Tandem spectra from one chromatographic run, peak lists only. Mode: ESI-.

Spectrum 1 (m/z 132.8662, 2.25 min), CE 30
132.8661 = 100
115.0020 = 2
85.0166 = 2

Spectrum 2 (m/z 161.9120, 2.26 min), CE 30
115.9190 = 100
161.9119 = 24
61.9868 = 19

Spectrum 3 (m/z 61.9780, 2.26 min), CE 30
61.9867 = 100

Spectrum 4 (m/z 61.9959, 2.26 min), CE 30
61.9867 = 100

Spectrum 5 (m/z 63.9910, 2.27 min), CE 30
63.9910 = 100

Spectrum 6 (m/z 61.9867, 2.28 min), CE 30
61.9867 = 100

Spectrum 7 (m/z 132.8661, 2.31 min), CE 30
132.8661 = 100
115.0021 = 3
108.9144 = 2

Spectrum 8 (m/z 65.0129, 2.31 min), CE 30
65.0129 = 100
61.5530 = 1

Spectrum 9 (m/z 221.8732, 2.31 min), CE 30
159.8851 = 100
61.9867 = 58
221.8743 = 5

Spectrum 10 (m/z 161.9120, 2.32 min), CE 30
115.9190 = 100
61.9868 = 24
161.9120 = 23
132.0371 = 7
86.0312 = 7
59.0124 = 6
85.0279 = 4
72.0158 = 2
60.0155 = 2
71.0123 = 1

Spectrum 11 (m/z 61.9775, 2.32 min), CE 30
61.9867 = 100

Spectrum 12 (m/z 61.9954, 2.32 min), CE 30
61.9867 = 100

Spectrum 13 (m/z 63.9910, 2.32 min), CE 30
63.9910 = 100
62.0439 = 1

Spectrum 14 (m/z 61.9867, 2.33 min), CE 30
61.9867 = 100

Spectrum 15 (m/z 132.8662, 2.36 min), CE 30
132.8662 = 100
74.0632 = 1
115.0005 = 1

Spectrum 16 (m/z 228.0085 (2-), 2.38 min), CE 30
188.0300 = 100
79.9557 = 79
228.0079 = 52
269.0104 = 33
148.0389 = 24
188.5314 = 17
376.0614 = 5
185.9979 = 5
52.2314 = 5
63.6765 = 4
112.3477 = 4
286.4803 = 4
194.1762 = 4
207.2417 = 4

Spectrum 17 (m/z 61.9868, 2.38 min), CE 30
61.9867 = 100

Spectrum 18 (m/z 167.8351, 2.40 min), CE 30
132.8661 = 100
167.8352 = 18
63.6256 = 2
111.1766 = 1

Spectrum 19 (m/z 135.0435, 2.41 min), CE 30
135.0435 = 100
119.9895 = 4

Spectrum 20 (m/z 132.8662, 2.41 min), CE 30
132.8662 = 100
58.0165 = 1
54.9538 = 1
83.0155 = 1

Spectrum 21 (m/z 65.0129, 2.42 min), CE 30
65.0129 = 100
50.4954 = 1

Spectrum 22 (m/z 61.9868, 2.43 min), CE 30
61.9867 = 100

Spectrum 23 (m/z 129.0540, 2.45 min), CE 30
85.0278 = 100
104.8841 = 73
91.0202 = 70
82.9109 = 65

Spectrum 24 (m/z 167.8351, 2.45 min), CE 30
132.8661 = 100
167.8351 = 22
80.0490 = 2
153.0051 = 1
73.0486 = 1

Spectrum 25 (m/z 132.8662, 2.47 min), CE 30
132.8661 = 100
115.0022 = 2
73.9521 = 1

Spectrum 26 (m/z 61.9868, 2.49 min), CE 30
61.9867 = 100

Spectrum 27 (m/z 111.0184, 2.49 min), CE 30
111.0185 = 100
82.3690 = 14
99.7596 = 14
53.9998 = 13

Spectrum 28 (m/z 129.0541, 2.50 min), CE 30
85.0278 = 100
59.4965 = 55
88.9884 = 53
100.8054 = 49

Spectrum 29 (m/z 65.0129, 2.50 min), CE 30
65.0129 = 100
64.0051 = 2

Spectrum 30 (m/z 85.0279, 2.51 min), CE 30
55.0171 = 100
53.2449 = 62
50.2823 = 51

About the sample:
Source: Homo sapiens
Acquired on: Thermo Q Exactive Plus Orbitrap
Preparation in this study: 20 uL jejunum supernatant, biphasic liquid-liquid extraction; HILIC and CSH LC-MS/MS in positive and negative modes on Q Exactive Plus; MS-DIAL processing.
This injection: method: HILIC, negative mode; time: time point 8; material: jejunum lumen supernatant; factor: Time point 8
Dataset: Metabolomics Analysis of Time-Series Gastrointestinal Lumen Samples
